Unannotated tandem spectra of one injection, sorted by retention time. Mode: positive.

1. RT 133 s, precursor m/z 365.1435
112.074 40.3
167.069 42.1
201.124 42.1
228.101 35.1
301.098 38.6
303.083 35.1
306.086 36.8
321.204 36.8
329.169 28.1
362.775 40.3
362.862 35.1
363.165 100.0

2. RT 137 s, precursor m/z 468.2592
195.110 96.5
219.141 75.9
239.125 69.0
251.123 48.3
289.081 79.3
315.056 65.5
387.850 100.0

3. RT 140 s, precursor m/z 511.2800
131.053 5.5
168.997 5.8
188.137 5.3
199.062 4.8
252.122 5.0
277.122 5.0
303.085 4.8
365.127 8.4
366.142 6.0
409.217 4.8
423.017 5.3
499.565 7.7
508.339 5.8
511.272 100.0

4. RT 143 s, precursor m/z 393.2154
125.062 100.0
149.026 95.5
151.039 86.4
195.127 100.0
207.103 86.4
221.096 90.9
237.164 90.9
311.161 95.5
317.000 95.5
329.168 81.8
330.178 77.3
355.193 86.4
391.189 86.4

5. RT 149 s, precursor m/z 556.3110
251.902 80.0
260.134 88.0
261.100 80.0
279.118 80.0
283.189 100.0
382.108 88.0
385.086 96.0
480.160 80.0
513.358 80.0
518.660 84.0
526.541 84.0
536.013 88.0
546.187 92.0
547.796 80.0

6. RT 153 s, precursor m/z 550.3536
153.021 9.6
167.077 7.3
228.014 8.6
233.139 9.9
239.142 7.6
246.064 8.6
308.145 7.9
366.134 9.9
411.690 8.6
508.980 7.9
518.484 8.3
533.319 100.0
534.318 45.9
535.319 9.2

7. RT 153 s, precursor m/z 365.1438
93.070 43.4
181.078 35.9
209.116 47.2
212.082 39.6
218.038 39.6
228.948 35.9
233.074 43.4
234.125 100.0
248.033 37.8
267.042 41.5
344.997 39.6
363.198 28.3

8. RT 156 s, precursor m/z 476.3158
133.086 26.4
177.113 17.1
205.125 10.8
216.082 8.6
217.115 9.3
261.108 12.3
279.137 11.2
297.147 15.2
353.243 9.7
391.110 17.1
415.250 13.8
459.280 100.0
460.280 21.9
461.286 17.8

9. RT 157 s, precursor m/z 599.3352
189.088 16.9
213.044 17.7
233.113 17.7
249.114 61.5
250.119 24.6
265.106 17.7
267.122 100.0
268.128 18.5
366.138 24.6
518.986 20.0
547.815 17.7
578.350 25.4
579.354 21.5
590.877 24.6

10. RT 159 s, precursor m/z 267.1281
115.054 8.3
128.059 6.0
141.070 14.5
144.057 12.0
147.079 5.6
171.042 9.5
187.036 5.2
187.078 13.1
189.087 7.9
208.102 5.4
219.100 10.0
231.101 8.7
249.112 100.0
250.117 15.4

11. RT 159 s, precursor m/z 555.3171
175.014 8.8
181.050 16.3
193.049 9.2
194.106 10.8
199.056 11.6
239.090 12.7
325.145 9.6
337.101 100.0
338.110 15.1
339.117 10.0
343.098 13.9
529.016 11.6
529.057 9.6
553.548 10.8

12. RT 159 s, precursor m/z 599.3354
159.081 11.9
170.078 8.1
187.075 10.2
231.098 10.5
239.087 7.3
248.872 7.0
249.111 100.0
250.115 14.8
267.123 48.8
268.127 11.0
283.150 7.6
289.077 7.0
417.161 7.3
491.113 7.6

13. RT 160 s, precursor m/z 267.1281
128.065 6.2
131.091 6.5
141.072 6.7
147.047 7.0
159.080 5.9
160.056 6.2
186.026 6.2
187.074 9.7
189.054 6.7
219.099 7.8
236.081 6.5
249.112 100.0
250.118 23.2
265.142 8.9

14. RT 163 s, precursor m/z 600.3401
179.093 45.2
181.048 57.1
200.079 45.2
201.121 47.6
205.016 57.1
207.088 47.6
218.094 54.7
249.101 45.2
250.116 47.6
255.064 45.2
281.859 54.7
417.146 50.0
519.154 52.4
587.330 100.0

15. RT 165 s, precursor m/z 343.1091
101.060 7.5
105.034 14.9
111.082 8.3
120.082 6.9
145.052 13.8
163.076 86.2
164.081 19.9
181.050 100.0
182.055 14.9
199.060 15.7
265.077 7.2
314.206 6.6
325.090 24.6
341.196 9.1

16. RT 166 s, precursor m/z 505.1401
147.042 7.1
177.109 7.5
183.058 7.1
207.068 6.5
272.065 9.1
283.147 7.5
294.927 6.5
311.121 11.0
329.133 8.4
345.103 6.5
387.055 7.1
415.158 9.1
471.141 7.5
505.133 100.0

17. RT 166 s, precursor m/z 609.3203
159.087 37.7
236.005 41.5
262.123 56.6
267.157 41.5
286.127 37.7
297.168 37.7
319.006 41.5
328.247 39.6
365.134 100.0
366.133 52.8
377.010 43.4
449.099 41.5
565.408 39.6
589.041 41.5

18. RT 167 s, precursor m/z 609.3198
151.044 68.9
151.076 82.8
248.148 68.9
257.043 75.8
267.157 93.1
293.132 93.1
294.139 75.8
302.116 89.6
345.085 79.3
365.142 86.2
463.105 79.3
589.326 100.0
606.648 79.3
607.219 93.1

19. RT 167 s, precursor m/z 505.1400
117.068 43.1
148.078 58.8
149.137 49.0
155.033 45.1
177.162 43.1
210.155 47.1
217.082 45.1
265.115 41.2
273.027 60.8
285.132 76.5
341.089 43.1
365.082 43.1
432.098 45.1
502.111 100.0

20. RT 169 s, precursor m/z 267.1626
113.058 40.3
115.052 43.8
128.062 45.6
133.031 50.9
133.978 40.3
135.082 38.6
143.072 40.3
147.044 63.1
182.113 43.8
189.095 40.3
204.078 45.6
249.111 79.0
250.117 100.0
251.145 40.3

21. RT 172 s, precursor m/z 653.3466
131.051 46.0
181.047 78.0
185.111 48.0
199.056 48.0
279.012 44.0
311.115 42.0
337.114 100.0
338.107 76.0
343.097 44.0
344.103 44.0
467.214 46.0
611.338 46.0
651.180 50.0
651.608 62.0

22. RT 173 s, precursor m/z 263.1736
111.078 7.3
113.034 7.0
143.115 7.0
145.020 10.3
147.013 7.6
157.878 8.7
160.089 6.8
182.107 100.0
183.108 13.5
217.053 16.0
219.092 13.0
227.161 12.7
232.039 8.4
235.064 36.9

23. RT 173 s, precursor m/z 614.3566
151.037 71.0
155.058 67.7
185.116 74.2
211.087 71.0
247.150 100.0
269.163 71.0
337.106 71.0
369.222 64.5
374.097 67.7
384.232 64.5
435.215 64.5
471.167 83.9
573.178 71.0
611.388 77.4

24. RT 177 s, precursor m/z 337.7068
124.083 22.3
133.091 20.8
174.074 18.5
188.103 18.5
207.042 19.2
219.120 30.0
226.038 19.2
239.118 19.2
285.166 19.2
318.198 33.1
327.199 20.0
329.190 100.0
329.690 40.8
330.188 20.0

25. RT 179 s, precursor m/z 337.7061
143.105 72.4
199.121 75.9
200.130 72.4
204.072 75.9
215.054 75.9
239.986 79.3
248.966 96.6
309.181 89.7
317.116 75.9
318.197 89.7
319.208 93.1
319.270 75.9
329.204 100.0
329.692 93.1

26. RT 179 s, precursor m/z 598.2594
167.072 15.4
181.043 12.3
190.064 12.3
191.067 12.6
205.087 34.9
206.089 14.9
217.087 21.4
235.095 51.7
236.098 14.3
265.106 100.0
266.112 26.9
383.149 19.4
401.160 57.7
419.166 11.4

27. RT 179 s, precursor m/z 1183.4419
441.149 7.9
603.205 100.0
604.207 26.3
605.209 10.1

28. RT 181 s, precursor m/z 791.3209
115.056 8.0
171.047 8.0
193.121 9.1
265.144 9.1
269.086 8.4
328.208 8.4
375.123 10.6
415.924 8.7
472.039 8.4
603.203 100.0
604.207 24.0
605.226 11.0
656.930 8.4
784.084 8.4

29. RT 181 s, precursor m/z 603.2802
135.015 5.4
153.028 5.2
204.081 5.6
209.048 20.1
227.059 45.6
228.065 5.4
245.070 30.4
263.081 8.3
263.124 8.9
265.112 6.4
415.164 100.0
416.174 14.1
419.158 5.2
433.171 9.9

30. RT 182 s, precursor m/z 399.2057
117.089 4.7
155.075 5.3
172.982 4.7
175.098 6.4
196.103 5.3
208.096 5.7
211.093 100.0
211.135 6.4
212.097 9.6
219.079 4.7
284.170 5.1
383.156 17.6
384.168 6.6
389.217 5.7

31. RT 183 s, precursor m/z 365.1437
105.070 37.3
112.991 44.1
125.093 35.6
145.062 35.6
177.014 39.0
221.031 39.0
239.020 42.4
292.039 40.7
303.082 100.0
304.087 42.4
325.075 37.3
343.089 67.8
345.162 39.0
345.872 37.3

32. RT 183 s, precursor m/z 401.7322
185.117 14.1
217.087 13.3
239.093 23.8
318.166 10.9
335.655 10.9
349.178 11.3
382.226 29.7
382.720 21.1
383.163 16.4
390.734 16.4
391.233 22.7
393.208 100.0
393.714 55.5
394.216 21.1

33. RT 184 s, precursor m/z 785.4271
105.072 67.7
173.060 71.0
181.044 71.0
193.071 77.4
207.042 67.7
323.148 74.2
324.107 77.4
401.049 74.2
457.008 87.1
618.937 74.2
674.401 80.6
755.364 90.3
764.182 74.2
782.454 100.0

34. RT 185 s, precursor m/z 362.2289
105.034 36.2
133.086 49.1
155.098 35.6
161.064 16.6
163.076 92.6
164.076 31.9
177.113 100.0
179.067 18.4
190.116 16.0
199.126 23.3
243.144 16.0
318.186 17.2
343.156 22.7
362.226 63.2

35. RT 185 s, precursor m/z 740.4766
107.048 27.6
121.064 39.5
129.069 29.0
133.085 48.7
175.109 29.0
196.122 29.0
331.103 29.0
436.236 32.9
437.080 29.0
529.325 39.5
577.040 29.0
723.440 100.0
724.441 39.5
736.461 31.6

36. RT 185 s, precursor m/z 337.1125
120.079 79.2
157.013 100.0
158.969 87.5
285.068 91.7
295.204 79.2
303.199 91.7
307.106 83.3
335.142 58.3
335.174 75.0

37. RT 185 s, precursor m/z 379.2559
119.083 7.6
218.120 10.3
221.137 14.6
240.122 9.4
265.174 8.2
300.118 9.7
362.221 22.7
362.718 21.8
363.230 8.2
370.736 21.2
371.237 21.2
373.213 100.0
373.715 16.7
377.189 7.9

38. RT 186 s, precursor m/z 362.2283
102.070 14.5
105.036 37.4
133.088 30.7
155.098 29.1
163.075 100.0
177.110 77.6
199.127 59.8
208.128 15.1
221.139 25.7
243.153 15.1
265.157 12.9
326.239 19.0
344.155 17.9
360.213 15.1

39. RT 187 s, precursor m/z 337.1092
115.059 7.1
137.028 8.7
139.062 6.4
156.139 6.8
173.079 7.1
187.064 7.7
224.125 8.0
227.178 7.4
233.049 6.8
253.925 7.7
295.091 9.0
335.145 8.7
335.183 15.1
337.105 100.0

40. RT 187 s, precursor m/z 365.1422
109.024 59.4
154.062 100.0
159.115 68.7
177.138 59.4
185.111 71.9
196.167 68.7
204.084 65.6
205.042 65.6
213.111 62.5
215.139 59.4
243.096 59.4
251.208 78.1
309.179 62.5
363.179 62.5

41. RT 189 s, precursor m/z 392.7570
133.084 15.7
155.100 9.5
177.114 17.5
199.123 13.1
210.114 9.9
221.141 15.7
243.151 9.9
254.146 23.7
373.212 15.0
384.232 100.0
384.737 28.1
385.235 15.0
385.750 9.9
391.201 21.2

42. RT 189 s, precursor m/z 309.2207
126.053 23.6
135.119 10.7
139.055 9.9
179.072 11.2
183.104 9.4
184.172 29.2
189.126 9.9
206.151 100.0
248.982 9.9
251.209 63.1
252.213 14.6
253.156 11.6
263.980 10.3
307.148 13.3

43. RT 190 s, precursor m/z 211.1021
105.033 43.6
105.068 5.8
106.035 5.1
107.073 5.8
111.088 5.3
123.042 6.1
129.015 5.1
130.966 5.3
133.105 5.8
149.060 100.0
150.063 14.7
192.092 5.8
193.080 6.3
195.099 6.1

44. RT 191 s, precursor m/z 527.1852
125.059 6.0
140.045 6.9
153.054 10.2
154.063 6.7
181.050 100.0
182.053 8.9
183.053 4.9
185.082 19.9
199.059 12.8
233.073 5.7
325.092 8.5
343.100 15.2
525.304 4.1

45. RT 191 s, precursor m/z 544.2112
153.055 29.0
181.050 100.0
182.051 9.9
185.081 23.1
199.059 21.4
200.061 8.3
233.071 8.9
275.093 8.6
337.103 43.2
338.111 12.6
343.102 31.6
498.498 12.1
534.302 11.5
542.288 11.8

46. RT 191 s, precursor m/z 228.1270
105.033 43.9
106.036 6.3
119.003 4.1
139.079 4.9
145.016 4.4
149.060 100.0
150.063 11.3
189.065 4.9
191.145 6.5
209.119 4.6
211.097 5.5
215.025 4.2
215.083 4.4

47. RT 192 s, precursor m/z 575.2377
133.088 15.2
151.047 6.9
181.049 6.9
203.981 6.9
267.822 7.6
305.165 7.6
365.134 100.0
366.142 20.5
381.039 15.5
474.097 6.9
528.303 6.9
556.297 8.3
556.813 7.3
572.272 9.6

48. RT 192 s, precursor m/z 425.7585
133.085 22.4
188.104 27.3
221.138 38.5
406.249 34.8
406.747 25.5
407.258 30.4
414.759 73.3
415.256 60.9
415.764 25.5
417.241 100.0
417.742 83.3
418.252 36.6
423.270 33.5
423.771 27.3

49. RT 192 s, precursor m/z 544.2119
125.059 14.4
133.085 18.2
153.054 10.7
181.051 100.0
182.055 23.7
185.080 29.2
199.057 27.0
325.085 17.8
337.105 69.2
338.104 10.7
343.105 40.7
424.064 13.7
494.595 11.9
498.995 11.9

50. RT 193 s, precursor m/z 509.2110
97.071 6.9
140.048 12.5
149.064 6.9
153.056 7.5
181.049 100.0
182.053 10.3
199.060 11.8
205.133 6.9
215.022 6.9
217.155 7.2
325.084 11.8
343.100 29.3
396.222 6.9
405.152 7.8

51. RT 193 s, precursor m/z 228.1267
105.033 31.0
106.036 7.4
149.060 100.0
150.063 14.1
211.096 5.7

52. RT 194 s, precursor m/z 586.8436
133.084 30.9
283.165 30.9
287.152 27.7
305.159 30.1
349.194 27.7
467.239 34.2
567.329 38.2
575.848 100.0
576.849 32.5
578.319 100.0
578.825 63.4
579.326 50.4
584.354 86.2
584.864 56.9

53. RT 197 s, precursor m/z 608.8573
111.040 19.5
161.092 17.3
177.110 28.2
265.144 25.9
305.163 23.6
393.210 28.6
589.841 25.5
597.859 34.1
598.360 26.4
600.336 100.0
600.834 75.5
601.845 19.1
606.366 45.9
606.869 67.7

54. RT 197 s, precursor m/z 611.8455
217.112 18.5
261.133 28.5
313.098 23.5
337.097 17.0
437.239 17.5
525.276 19.5
600.333 46.0
600.837 30.0
601.337 17.0
601.836 23.0
608.320 26.5
608.839 63.5
609.346 100.0
609.853 51.5

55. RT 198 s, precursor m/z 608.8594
243.123 17.9
267.154 17.0
287.150 21.2
337.103 24.5
481.251 21.2
589.339 45.8
597.853 40.1
598.355 50.9
600.333 31.6
600.837 43.4
601.344 27.4
601.832 18.4
606.371 100.0
606.869 82.1

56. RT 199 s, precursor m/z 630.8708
133.085 30.5
177.112 17.5
217.112 16.9
349.191 15.3
393.208 24.3
525.289 15.8
611.398 20.9
619.868 58.2
620.365 36.7
620.865 46.9
622.347 79.1
622.843 40.1
628.379 100.0
628.890 67.2

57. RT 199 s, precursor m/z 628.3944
122.065 23.1
133.085 29.2
261.131 29.2
265.141 33.8
266.146 29.2
331.187 23.1
437.241 35.4
463.265 30.8
532.149 28.5
619.873 82.3
620.371 57.7
620.859 41.5
622.352 100.0
622.844 47.7

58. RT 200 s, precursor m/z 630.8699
175.096 8.1
207.141 7.5
365.140 12.1
393.209 11.9
611.351 11.1
619.874 20.4
620.371 16.2
620.865 10.5
622.345 41.6
622.848 21.6
623.892 7.5
628.380 49.5
628.882 24.0
630.861 100.0

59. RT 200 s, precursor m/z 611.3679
91.056 58.2
195.117 55.8
239.151 60.5
256.049 60.5
275.051 58.2
295.946 67.5
365.130 58.2
417.243 58.2
448.101 74.4
464.768 55.8
503.306 53.5
514.318 53.5
608.839 83.7
609.339 100.0

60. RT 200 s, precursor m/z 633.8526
375.204 14.7
393.210 17.1
437.235 17.5
555.281 14.2
622.348 14.7
622.840 33.2
623.346 21.8
630.327 19.9
630.862 44.1
631.228 14.2
631.263 18.0
631.361 73.0
631.857 37.0
633.845 100.0

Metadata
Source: Homo sapiens
Mass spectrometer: maXis
Sample: material: skin swab
Dataset: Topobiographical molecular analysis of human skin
